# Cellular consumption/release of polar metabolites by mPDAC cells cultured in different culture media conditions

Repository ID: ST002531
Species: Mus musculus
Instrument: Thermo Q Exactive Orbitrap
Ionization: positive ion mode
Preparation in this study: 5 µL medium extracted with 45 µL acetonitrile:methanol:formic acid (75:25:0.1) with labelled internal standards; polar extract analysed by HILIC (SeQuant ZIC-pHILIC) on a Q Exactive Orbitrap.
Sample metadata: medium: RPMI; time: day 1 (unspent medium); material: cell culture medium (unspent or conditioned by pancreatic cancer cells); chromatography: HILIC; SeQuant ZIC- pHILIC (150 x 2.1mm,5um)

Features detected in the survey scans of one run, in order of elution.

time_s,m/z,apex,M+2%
361,222.118,1.2e5,-
361,140.118,1.1e5,-
361,142.047,1.1e5,-
361,247.167,7.6e4,-
361,194.103,7.4e4,-
362,415.198,1.0e5,-
364,201.160,4.1e5,-
364,173.137,1.4e5,-
364,586.856,1.2e5,-
364,85.236,7.1e4,-
365,99.056,4.0e5,-
365,135.110,1.8e5,-
365,315.159,1.6e5,-
365,332.186,1.5e5,-
366,132.080,6.2e5,-
366,132.083,5.8e5,-
366,132.077,3.2e5,-
366,329.143,2.6e5,-
366,753.779,1.9e5,-
366,210.088,1.7e5,-
366,350.418,1.7e5,-
366,159.639,1.4e5,-
366,82.646,1.1e5,-
366,98.002,9.2e4,-
367,74.097,6.6e5,-
367,132.143,5.9e5,-
367,176.066,4.3e5,-
367,262.165,2.3e5,-
367,274.275,2.2e5,-
367,826.718,2.1e5,-
367,306.182,2.1e5,-
367,215.095,2.0e5,-
367,310.311,2.0e5,-
367,250.889,1.9e5,-
367,303.228,1.8e5,-
367,74.240,1.6e5,-
367,294.444,1.6e5,-
367,216.327,1.5e5,-
367,74.221,1.4e5,-
367,196.081,1.3e5,-
